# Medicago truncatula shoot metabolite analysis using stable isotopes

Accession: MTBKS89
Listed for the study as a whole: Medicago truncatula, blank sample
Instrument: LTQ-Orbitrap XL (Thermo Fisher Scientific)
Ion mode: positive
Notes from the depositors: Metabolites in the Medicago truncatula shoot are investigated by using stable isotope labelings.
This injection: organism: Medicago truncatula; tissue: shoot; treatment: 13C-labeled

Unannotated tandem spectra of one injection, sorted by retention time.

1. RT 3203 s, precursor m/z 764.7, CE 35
```
445.1 : 4
474.7 : 3
503.4 : 4
504.3 : 2
506.7 : 5
507.6 : 3
508.5 : 3
509.6 : 2
510.5 : 3
511.6 : 2
533.3 : 2
578.6 : 3
579.4 : 5
580.3 : 8
581.3 : 4
589.7 : 3
595.5 : 27
596.6 : 100
597.5 : 75
598.5 : 44
599.5 : 16
600.7 : 3
701.7 : 7
703.7 : 2
705.1 : 3
718.2 : 3
728.5 : 2
732.4 : 2
745.8 : 11
746.5 : 8
747.5 : 2
```

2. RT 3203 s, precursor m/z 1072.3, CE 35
```
335.6 : 39
337.2 : 26
355.1 : 50
407.1 : 95
429.2 : 34
430.4 : 88
444.5 : 30
497.6 : 25
500.6 : 26
536.4 : 26
630.5 : 26
641.5 : 37
663.5 : 46
682.6 : 33
703.5 : 100
713.9 : 27
743.5 : 26
744.7 : 34
747.6 : 44
752.6 : 48
779.3 : 37
779.9 : 28
883.2 : 34
898.5 : 98
918.6 : 62
942.2 : 29
958.4 : 52
963.8 : 32
983.4 : 35
985.4 : 30
990.8 : 38
998.7 : 75
1012.9 : 39
1016.1 : 33
1037.7 : 34
1054.8 : 38
```

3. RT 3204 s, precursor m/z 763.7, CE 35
```
579.7 : 3
580.7 : 3
595.8 : 20
596.8 : 68
597.6 : 100
598.6 : 79
599.6 : 32
600.5 : 8
746.6 : 3
```

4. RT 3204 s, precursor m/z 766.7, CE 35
```
255.1 : 3
359.2 : 6
363.1 : 4
435.3 : 4
482.3 : 3
483.5 : 3
485.5 : 4
493.5 : 4
506.4 : 6
510.5 : 4
513.4 : 4
563.8 : 3
569.8 : 3
580.7 : 4
581.6 : 17
582.8 : 11
583.8 : 4
584.9 : 4
586.9 : 3
598.5 : 100
599.6 : 96
600.7 : 23
601.6 : 20
602.9 : 5
615.9 : 3
639.2 : 3
661.7 : 15
670.5 : 4
703.5 : 13
719.5 : 3
721.2 : 35
739.4 : 3
748.6 : 25
749.2 : 6
766.3 : 8
767.0 : 4
```

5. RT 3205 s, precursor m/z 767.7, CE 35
```
267.5 : 5
417.5 : 4
439.6 : 5
441.4 : 6
460.6 : 5
486.9 : 4
506.7 : 6
509.5 : 8
511.6 : 6
514.5 : 5
519.5 : 4
537.8 : 4
579.5 : 6
581.7 : 13
583.2 : 8
584.7 : 5
598.8 : 7
599.5 : 100
600.6 : 86
601.6 : 20
619.6 : 4
631.3 : 8
655.6 : 14
659.4 : 4
662.7 : 7
664.4 : 6
680.2 : 12
686.6 : 10
690.2 : 4
693.4 : 5
704.5 : 8
709.7 : 7
722.3 : 11
732.1 : 5
749.7 : 20
750.7 : 16
```

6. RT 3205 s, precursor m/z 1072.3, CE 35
```
350.3 : 15
355.3 : 21
370.9 : 13
378.1 : 12
423.6 : 20
428.9 : 19
437.7 : 18
496.6 : 29
497.5 : 63
502.9 : 18
603.4 : 17
655.4 : 21
699.7 : 16
717.5 : 25
793.5 : 12
809.2 : 24
813.6 : 15
822.4 : 21
877.7 : 18
904.7 : 16
922.9 : 58
954.7 : 19
955.9 : 12
956.5 : 26
957.7 : 25
958.8 : 13
970.7 : 14
972.6 : 26
1013.1 : 23
1025.5 : 40
1026.2 : 31
1035.5 : 20
1036.6 : 100
1039.7 : 47
1054.1 : 68
1054.8 : 26
```

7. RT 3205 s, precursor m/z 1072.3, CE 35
```
341.6 : 6
356.2 : 11
367.4 : 9
438.4 : 7
461.2 : 9
503.3 : 16
534.3 : 8
563.6 : 7
583.3 : 7
630.3 : 9
672.0 : 6
739.8 : 13
749.6 : 10
776.5 : 8
779.9 : 20
826.9 : 6
834.6 : 11
859.7 : 8
864.9 : 20
885.5 : 8
903.8 : 8
904.9 : 6
932.6 : 12
958.5 : 14
972.3 : 15
975.3 : 13
981.1 : 16
987.5 : 29
1014.6 : 6
1015.8 : 18
1025.5 : 10
1036.3 : 16
1037.5 : 100
1038.3 : 13
1045.4 : 25
1055.4 : 17
```

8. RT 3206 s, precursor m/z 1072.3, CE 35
```
325.1 : 13
326.2 : 4
327.1 : 5
341.1 : 21
342.2 : 5
355.1 : 85
356.2 : 14
358.9 : 2
369.1 : 2
371.0 : 22
372.0 : 3
415.1 : 3
429.0 : 69
430.1 : 15
445.0 : 22
446.1 : 6
497.2 : 2
502.9 : 51
504.0 : 11
519.0 : 7
576.7 : 17
577.8 : 4
724.7 : 3
798.6 : 6
799.7 : 2
814.6 : 6
815.6 : 3
1004.8 : 2
1020.0 : 2
1020.9 : 3
1035.8 : 16
1036.7 : 100
1037.8 : 29
```

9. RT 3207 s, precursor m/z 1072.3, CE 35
```
355.0 : 36
385.4 : 23
429.2 : 48
451.4 : 23
469.4 : 19
496.5 : 71
497.6 : 71
503.2 : 42
519.2 : 28
530.5 : 17
538.1 : 24
592.4 : 19
595.0 : 44
619.5 : 18
627.5 : 52
629.6 : 36
708.9 : 18
715.8 : 37
719.2 : 36
750.4 : 33
774.0 : 17
785.3 : 20
793.0 : 36
816.3 : 100
841.5 : 26
938.0 : 33
969.7 : 21
986.6 : 20
1011.8 : 30
1013.6 : 30
1026.8 : 19
1029.8 : 17
1036.4 : 75
1039.0 : 19
1044.1 : 24
1053.7 : 24
```

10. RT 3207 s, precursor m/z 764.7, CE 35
```
389.3 : 4
421.7 : 5
447.4 : 8
464.7 : 4
504.5 : 17
505.5 : 13
506.8 : 9
507.9 : 19
512.3 : 12
513.4 : 4
514.6 : 6
569.4 : 8
581.0 : 5
581.7 : 9
583.7 : 5
586.5 : 5
596.6 : 6
598.6 : 100
599.6 : 94
600.5 : 42
601.6 : 17
602.6 : 11
619.5 : 10
654.3 : 6
661.5 : 16
669.8 : 8
679.6 : 22
691.6 : 11
703.5 : 13
705.9 : 5
706.5 : 5
721.2 : 27
731.1 : 5
738.5 : 9
748.6 : 43
749.8 : 9
```

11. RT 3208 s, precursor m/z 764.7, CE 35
```
281.3 : 6
428.3 : 9
447.3 : 7
502.5 : 5
503.5 : 6
505.2 : 14
506.3 : 10
509.4 : 10
511.4 : 14
531.6 : 7
561.6 : 5
578.3 : 9
579.6 : 7
580.5 : 5
581.8 : 5
583.1 : 6
597.6 : 100
598.6 : 86
599.6 : 45
600.6 : 5
601.6 : 7
607.3 : 7
616.4 : 8
635.5 : 11
642.0 : 5
653.4 : 22
671.9 : 6
677.2 : 10
702.5 : 5
705.3 : 5
707.3 : 6
719.6 : 8
721.4 : 15
733.7 : 9
747.6 : 76
748.6 : 20
```

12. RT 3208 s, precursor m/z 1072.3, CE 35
```
349.3 : 15
385.2 : 17
504.0 : 25
563.4 : 19
639.8 : 20
655.9 : 18
659.0 : 13
672.9 : 12
699.9 : 18
715.8 : 41
717.9 : 24
725.6 : 32
729.0 : 23
747.2 : 14
748.7 : 30
768.4 : 13
771.8 : 17
795.3 : 13
797.1 : 39
800.7 : 47
811.3 : 20
845.6 : 20
854.0 : 23
887.2 : 18
897.8 : 27
909.8 : 13
925.4 : 100
928.5 : 20
959.6 : 33
977.0 : 12
988.7 : 20
1015.6 : 81
1036.0 : 16
1038.1 : 82
1055.9 : 42
1057.0 : 55
```

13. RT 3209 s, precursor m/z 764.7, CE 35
```
580.7 : 2
596.7 : 20
597.6 : 55
598.5 : 100
599.5 : 63
600.6 : 24
601.6 : 4
747.6 : 2
```

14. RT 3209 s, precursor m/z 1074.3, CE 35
```
371.2 : 24
411.3 : 17
429.1 : 37
469.3 : 10
477.3 : 13
486.2 : 10
497.4 : 28
535.3 : 15
563.4 : 23
578.8 : 14
632.4 : 11
779.9 : 16
787.6 : 14
791.9 : 16
795.7 : 49
796.7 : 15
797.4 : 39
817.7 : 34
877.3 : 14
901.6 : 11
922.4 : 19
925.3 : 25
960.3 : 11
971.1 : 19
976.7 : 28
999.2 : 27
1011.9 : 21
1013.8 : 37
1014.9 : 10
1027.8 : 17
1037.9 : 100
1038.6 : 30
1047.6 : 15
1054.3 : 14
1055.6 : 53
1056.7 : 36
```

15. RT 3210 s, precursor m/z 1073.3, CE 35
```
355.0 : 27
356.4 : 16
371.2 : 65
380.3 : 33
385.4 : 19
425.7 : 30
455.5 : 23
458.4 : 15
481.5 : 17
482.3 : 29
491.3 : 32
565.3 : 18
652.9 : 35
661.9 : 21
721.4 : 17
749.9 : 19
768.4 : 28
776.2 : 17
779.7 : 26
791.7 : 36
795.8 : 19
817.9 : 40
825.2 : 19
839.5 : 17
951.9 : 35
956.8 : 29
985.0 : 18
986.9 : 16
1004.8 : 34
1014.5 : 17
1028.4 : 50
1036.8 : 31
1037.4 : 100
1038.2 : 63
1041.4 : 18
1054.4 : 44
```

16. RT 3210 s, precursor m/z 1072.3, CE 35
```
321.4 : 22
325.3 : 38
479.4 : 32
496.6 : 28
502.9 : 39
534.4 : 21
557.6 : 35
575.7 : 53
713.8 : 27
714.8 : 23
730.7 : 25
738.8 : 35
741.6 : 24
769.7 : 65
776.7 : 29
793.5 : 100
829.8 : 45
833.8 : 25
856.1 : 74
902.7 : 43
908.9 : 21
957.8 : 44
967.5 : 31
979.5 : 30
983.7 : 37
994.6 : 29
999.1 : 25
1011.5 : 45
1013.9 : 34
1025.0 : 64
1025.7 : 69
1027.8 : 61
1035.6 : 33
1036.5 : 60
1040.9 : 30
1054.3 : 82
```

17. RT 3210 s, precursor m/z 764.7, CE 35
```
265.6 : 6
269.4 : 5
389.3 : 5
415.6 : 5
445.6 : 5
446.9 : 6
482.3 : 6
504.8 : 14
505.8 : 6
508.6 : 10
509.4 : 7
510.5 : 6
511.6 : 10
512.5 : 6
521.3 : 5
529.4 : 5
580.6 : 8
597.5 : 100
598.6 : 51
599.7 : 31
605.4 : 5
610.6 : 7
614.0 : 5
619.3 : 5
622.3 : 5
649.5 : 6
652.9 : 5
653.7 : 8
670.0 : 8
684.5 : 9
702.4 : 5
705.7 : 6
719.7 : 8
729.2 : 8
747.6 : 12
748.8 : 11
```

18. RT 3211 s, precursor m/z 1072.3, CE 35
```
325.1 : 19
327.1 : 6
341.2 : 29
355.2 : 100
358.7 : 3
371.1 : 28
415.1 : 6
429.0 : 92
444.4 : 2
445.0 : 30
496.5 : 3
502.9 : 64
519.0 : 12
575.3 : 2
576.7 : 19
592.6 : 3
650.7 : 2
779.4 : 3
798.2 : 4
798.9 : 3
813.8 : 3
814.6 : 5
1002.8 : 2
1003.9 : 5
1020.4 : 5
1035.9 : 20
1036.6 : 82
```

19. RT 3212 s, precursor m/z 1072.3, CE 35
```
349.3 : 12
361.3 : 21
485.4 : 14
495.4 : 12
563.2 : 23
583.5 : 16
611.5 : 10
614.0 : 9
696.6 : 25
733.4 : 13
778.2 : 11
794.6 : 16
795.5 : 20
797.3 : 100
815.3 : 10
817.9 : 23
821.5 : 11
845.2 : 20
876.0 : 27
899.9 : 16
925.4 : 23
927.4 : 28
931.7 : 10
940.0 : 19
955.3 : 21
999.3 : 38
1002.5 : 21
1006.6 : 18
1011.5 : 23
1012.8 : 27
1015.7 : 16
1027.6 : 14
1038.7 : 72
1039.4 : 21
1055.8 : 12
1057.1 : 26
```

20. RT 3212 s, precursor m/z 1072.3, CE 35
```
340.9 : 29
356.2 : 27
369.0 : 20
377.4 : 38
429.1 : 30
429.9 : 20
446.3 : 19
468.6 : 23
503.0 : 22
529.5 : 42
615.4 : 34
654.3 : 18
677.7 : 34
697.3 : 22
707.2 : 22
750.6 : 30
753.5 : 23
779.5 : 61
780.6 : 43
795.4 : 21
799.8 : 54
817.5 : 42
821.3 : 26
838.4 : 21
845.0 : 54
855.6 : 24
888.8 : 21
956.5 : 22
971.7 : 39
981.8 : 23
998.7 : 21
1012.8 : 98
1027.9 : 28
1037.2 : 100
1037.8 : 33
1054.6 : 32
```

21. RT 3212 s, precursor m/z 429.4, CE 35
```
137.2 : 4
149.1 : 6
163.2 : 20
165.1 : 100
173.1 : 2
175.2 : 8
177.1 : 6
179.2 : 2
187.0 : 3
189.2 : 4
191.1 : 9
201.1 : 5
203.2 : 5
205.2 : 19
215.1 : 4
219.3 : 9
229.2 : 2
233.2 : 4
247.3 : 2
261.4 : 2
289.2 : 4
303.4 : 4
317.3 : 4
341.1 : 4
345.5 : 2
359.4 : 2
373.5 : 4
385.5 : 2
401.4 : 16
411.4 : 18
```

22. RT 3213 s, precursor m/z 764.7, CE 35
```
425.6 : 4
471.6 : 4
492.9 : 4
503.4 : 6
504.4 : 7
507.5 : 5
509.5 : 5
511.4 : 10
512.5 : 9
517.8 : 6
520.8 : 4
523.5 : 4
536.8 : 8
542.3 : 4
581.1 : 7
582.9 : 8
585.7 : 5
598.5 : 100
599.5 : 67
600.4 : 23
601.4 : 10
636.4 : 4
637.5 : 5
638.6 : 6
642.7 : 6
661.4 : 15
664.9 : 7
679.6 : 13
682.5 : 4
685.3 : 6
693.8 : 4
703.7 : 6
720.3 : 5
721.2 : 13
748.7 : 40
749.7 : 11
```

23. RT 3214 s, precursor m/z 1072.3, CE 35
```
342.7 : 12
355.0 : 34
429.1 : 16
430.2 : 20
445.8 : 13
496.6 : 16
510.5 : 12
542.6 : 16
549.4 : 16
552.5 : 11
598.3 : 24
631.8 : 15
716.9 : 18
750.1 : 13
779.6 : 48
795.6 : 100
804.9 : 16
817.0 : 22
818.2 : 25
847.5 : 30
851.5 : 11
879.5 : 12
901.5 : 19
963.1 : 20
981.5 : 15
985.1 : 17
987.4 : 31
991.7 : 20
1010.2 : 11
1010.9 : 11
1028.9 : 12
1036.6 : 24
1037.8 : 47
1039.4 : 20
1054.9 : 49
1056.0 : 30
```

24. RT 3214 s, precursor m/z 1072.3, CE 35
```
358.7 : 32
416.2 : 35
422.4 : 33
431.3 : 33
451.2 : 27
460.4 : 26
496.5 : 86
497.5 : 100
602.8 : 25
608.7 : 30
617.3 : 43
639.6 : 36
735.6 : 31
744.8 : 70
745.8 : 29
759.3 : 25
780.1 : 42
794.6 : 48
802.0 : 39
837.4 : 39
869.9 : 27
873.6 : 42
883.7 : 28
917.6 : 24
924.2 : 52
938.9 : 27
958.0 : 28
984.1 : 44
998.0 : 49
1025.8 : 62
1026.5 : 44
1029.1 : 24
1035.4 : 42
1036.7 : 61
1037.9 : 24
1053.9 : 37
```

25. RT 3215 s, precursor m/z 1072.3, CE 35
```
340.8 : 11
355.3 : 15
447.0 : 10
481.6 : 16
563.5 : 21
631.5 : 11
675.4 : 11
677.3 : 21
691.5 : 11
717.8 : 11
739.8 : 11
777.5 : 12
779.6 : 51
781.8 : 21
795.6 : 37
796.6 : 13
797.4 : 23
801.9 : 16
816.8 : 18
817.8 : 20
843.3 : 13
880.9 : 26
883.7 : 11
886.6 : 10
889.4 : 14
924.5 : 21
925.2 : 15
1013.8 : 35
1015.0 : 21
1016.9 : 12
1020.6 : 14
1028.7 : 25
1033.3 : 16
1038.2 : 100
1039.0 : 31
1055.5 : 36
```

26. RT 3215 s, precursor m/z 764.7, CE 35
```
309.3 : 6
356.1 : 7
392.4 : 6
427.4 : 6
467.4 : 10
489.5 : 6
495.5 : 11
505.6 : 7
506.5 : 17
509.7 : 7
511.6 : 8
514.4 : 6
562.6 : 6
563.9 : 8
577.3 : 7
581.5 : 8
582.7 : 6
598.5 : 88
599.6 : 100
600.7 : 16
603.7 : 9
617.4 : 11
636.5 : 6
648.2 : 7
661.1 : 16
666.3 : 9
670.8 : 7
678.5 : 7
685.7 : 13
703.5 : 18
706.6 : 9
720.7 : 10
721.4 : 15
730.7 : 8
748.7 : 34
749.5 : 15
```

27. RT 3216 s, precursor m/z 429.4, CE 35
```
137.2 : 5
149.0 : 8
163.2 : 18
164.4 : 13
165.1 : 100
166.1 : 9
173.1 : 3
175.2 : 9
177.2 : 7
179.2 : 2
187.2 : 3
189.1 : 6
190.3 : 4
191.3 : 8
201.2 : 6
203.3 : 3
205.2 : 25
206.2 : 3
215.1 : 3
219.1 : 10
233.3 : 3
261.3 : 3
275.3 : 3
289.4 : 3
303.3 : 3
317.4 : 3
331.4 : 2
341.0 : 3
345.4 : 3
359.4 : 2
387.5 : 3
401.4 : 15
402.5 : 3
410.3 : 2
411.4 : 18
412.4 : 4
```

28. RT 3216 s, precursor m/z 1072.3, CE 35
```
349.6 : 30
355.3 : 55
371.1 : 35
391.6 : 48
403.4 : 51
419.3 : 30
433.7 : 29
445.2 : 37
459.4 : 31
496.2 : 42
497.8 : 27
613.0 : 47
646.7 : 29
723.6 : 63
740.0 : 54
746.8 : 48
761.5 : 49
771.6 : 43
793.5 : 84
801.6 : 69
809.7 : 62
815.7 : 47
841.8 : 53
843.3 : 54
899.5 : 37
958.0 : 36
958.8 : 54
1011.7 : 36
1012.6 : 33
1025.1 : 28
1029.8 : 32
1037.1 : 100
1043.7 : 39
1051.9 : 29
1053.6 : 63
1054.9 : 50
```

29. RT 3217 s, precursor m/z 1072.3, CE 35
```
373.3 : 11
401.6 : 12
537.3 : 12
563.4 : 17
603.5 : 13
632.2 : 11
730.4 : 13
733.7 : 40
746.2 : 13
747.7 : 14
757.6 : 17
773.9 : 13
779.7 : 77
780.7 : 62
784.5 : 15
794.4 : 11
795.6 : 32
796.8 : 40
797.6 : 27
807.4 : 19
817.8 : 12
829.2 : 33
861.8 : 17
885.8 : 20
925.7 : 13
942.5 : 18
953.8 : 28
959.8 : 13
971.1 : 13
982.1 : 13
1006.0 : 20
1009.3 : 13
1037.8 : 49
1038.6 : 100
1055.7 : 24
1057.0 : 47
```

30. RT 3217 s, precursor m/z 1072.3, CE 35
```
339.4 : 19
355.2 : 65
421.6 : 32
429.8 : 23
485.6 : 27
492.6 : 26
496.3 : 34
651.8 : 19
674.2 : 31
683.8 : 32
703.7 : 45
717.2 : 23
721.6 : 27
734.4 : 26
753.6 : 19
762.4 : 60
765.8 : 40
779.6 : 40
784.9 : 38
795.4 : 100
815.2 : 19
817.6 : 48
833.5 : 21
958.6 : 52
984.6 : 51
999.4 : 25
1004.0 : 20
1014.8 : 30
1015.7 : 19
1026.7 : 37
1029.9 : 45
1035.9 : 22
1037.2 : 52
1040.1 : 26
1053.6 : 39
1054.9 : 62
```

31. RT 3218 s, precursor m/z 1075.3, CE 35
```
312.0 : 26
349.3 : 83
358.0 : 29
372.3 : 23
389.2 : 39
438.0 : 35
476.7 : 38
556.5 : 41
563.4 : 40
693.6 : 29
695.6 : 36
713.1 : 27
723.3 : 27
777.1 : 23
779.5 : 38
780.7 : 100
796.5 : 54
797.3 : 76
798.0 : 25
799.3 : 35
802.4 : 50
818.4 : 24
880.9 : 27
907.4 : 33
909.4 : 59
925.1 : 66
985.7 : 28
989.6 : 31
1011.2 : 77
1014.7 : 38
1015.3 : 33
1029.6 : 43
1036.8 : 33
1039.5 : 41
1043.0 : 32
1056.7 : 74
```

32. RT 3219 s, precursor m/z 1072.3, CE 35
```
317.3 : 20
369.7 : 19
383.0 : 16
403.6 : 28
469.4 : 40
503.6 : 21
573.4 : 22
746.8 : 18
759.4 : 24
772.4 : 18
778.7 : 19
779.6 : 69
780.6 : 23
785.7 : 19
789.3 : 29
795.7 : 53
796.7 : 62
799.2 : 25
800.4 : 16
803.3 : 19
817.9 : 43
818.8 : 28
819.6 : 17
857.8 : 17
927.9 : 38
934.1 : 31
938.1 : 20
950.0 : 20
999.5 : 18
1000.5 : 18
1014.0 : 18
1029.0 : 21
1029.8 : 27
1038.4 : 100
1056.3 : 42
1057.1 : 37
```

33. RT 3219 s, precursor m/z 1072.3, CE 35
```
339.1 : 19
355.0 : 28
370.9 : 27
390.5 : 20
429.1 : 18
469.4 : 20
497.4 : 26
595.7 : 16
648.2 : 13
654.7 : 15
655.8 : 16
698.2 : 13
699.4 : 36
704.2 : 20
720.7 : 16
747.4 : 13
759.8 : 18
780.5 : 18
786.5 : 26
793.5 : 15
803.1 : 28
823.9 : 22
831.9 : 13
951.8 : 29
956.7 : 16
966.0 : 35
995.2 : 30
1007.1 : 29
1011.8 : 41
1014.0 : 30
1026.2 : 29
1036.3 : 100
1037.3 : 25
1039.8 : 14
1053.8 : 25
1054.8 : 25
```

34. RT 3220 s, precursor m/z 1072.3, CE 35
```
403.7 : 18
429.0 : 14
445.0 : 33
496.5 : 33
498.6 : 16
502.9 : 17
531.4 : 17
565.8 : 18
573.5 : 21
589.9 : 27
599.2 : 32
605.6 : 25
620.6 : 15
645.6 : 15
676.2 : 14
700.8 : 15
729.4 : 14
754.9 : 16
776.2 : 19
779.2 : 59
795.6 : 100
799.3 : 24
816.9 : 30
895.3 : 23
942.6 : 20
957.7 : 32
967.3 : 25
971.1 : 14
984.7 : 22
1011.0 : 32
1012.3 : 48
1021.1 : 22
1028.7 : 22
1036.8 : 45
1037.6 : 62
1055.6 : 74
```

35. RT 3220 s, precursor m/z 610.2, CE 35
```
221.2 : 5
267.1 : 16
281.2 : 8
285.0 : 3
355.1 : 100
371.1 : 7
415.1 : 2
577.0 : 3
591.5 : 3
592.5 : 3
```

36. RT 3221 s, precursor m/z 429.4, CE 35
```
137.1 : 4
149.2 : 6
163.1 : 18
164.3 : 13
165.1 : 100
166.1 : 9
173.2 : 2
175.1 : 8
177.2 : 7
179.1 : 2
187.2 : 2
189.2 : 4
191.2 : 8
201.2 : 5
203.3 : 3
205.2 : 25
206.2 : 3
215.3 : 5
219.2 : 10
233.2 : 3
247.3 : 2
261.3 : 3
275.2 : 3
289.2 : 4
303.4 : 4
317.4 : 4
341.1 : 2
373.2 : 3
383.4 : 3
387.4 : 2
401.3 : 13
402.4 : 4
410.9 : 6
411.5 : 13
412.4 : 3
```

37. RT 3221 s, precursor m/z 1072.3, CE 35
```
333.5 : 9
355.2 : 11
356.2 : 9
420.4 : 11
429.4 : 11
498.7 : 14
577.9 : 8
586.6 : 9
664.5 : 10
693.8 : 10
717.4 : 9
721.5 : 15
725.8 : 14
735.5 : 16
746.8 : 15
779.6 : 100
785.4 : 9
791.7 : 10
793.7 : 9
795.7 : 71
811.7 : 8
816.7 : 17
817.8 : 14
829.6 : 10
831.4 : 11
833.9 : 17
841.0 : 13
851.8 : 9
957.5 : 10
1012.6 : 14
1014.8 : 10
1031.7 : 9
1036.0 : 12
1037.5 : 66
1054.7 : 29
1055.9 : 19
```

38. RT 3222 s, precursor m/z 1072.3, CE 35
```
330.1 : 72
340.9 : 30
370.8 : 22
373.4 : 42
419.6 : 24
470.6 : 22
496.8 : 51
503.1 : 100
613.7 : 32
646.4 : 23
715.8 : 32
718.6 : 27
732.5 : 61
747.6 : 36
788.6 : 20
790.1 : 32
793.4 : 20
861.7 : 44
871.9 : 33
899.4 : 20
909.8 : 46
930.0 : 23
932.8 : 31
957.5 : 70
972.7 : 35
984.1 : 47
1011.9 : 44
1012.8 : 41
1025.5 : 48
1027.1 : 55
1028.7 : 28
1034.7 : 20
1036.3 : 23
1036.9 : 21
1054.0 : 57
1072.1 : 62
```

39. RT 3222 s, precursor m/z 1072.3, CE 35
```
335.5 : 20
355.4 : 22
473.7 : 20
621.6 : 32
685.8 : 18
779.6 : 100
780.8 : 43
783.7 : 28
789.4 : 17
791.9 : 18
795.7 : 97
796.8 : 66
797.5 : 21
804.7 : 18
816.8 : 19
817.8 : 65
859.9 : 17
867.8 : 23
877.3 : 30
892.6 : 19
928.7 : 20
982.0 : 16
985.6 : 51
988.4 : 44
1001.6 : 28
1003.8 : 28
1004.5 : 21
1013.8 : 20
1014.5 : 24
1016.7 : 25
1035.6 : 16
1038.0 : 61
1038.9 : 34
1042.8 : 17
1055.7 : 44
1057.1 : 41
```

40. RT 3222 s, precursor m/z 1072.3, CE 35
```
329.2 : 30
401.7 : 29
435.3 : 32
563.3 : 35
597.4 : 61
658.6 : 45
672.0 : 28
686.6 : 32
688.8 : 32
694.8 : 31
714.6 : 41
774.6 : 29
779.8 : 100
780.5 : 99
781.5 : 41
788.7 : 27
793.6 : 44
795.6 : 71
796.5 : 92
797.4 : 100
799.6 : 46
900.3 : 30
907.1 : 48
916.5 : 46
925.6 : 50
943.5 : 35
972.8 : 30
987.0 : 61
995.4 : 46
1007.2 : 67
1011.6 : 80
1026.8 : 33
1028.7 : 97
1030.7 : 60
1038.8 : 68
1057.7 : 88
```
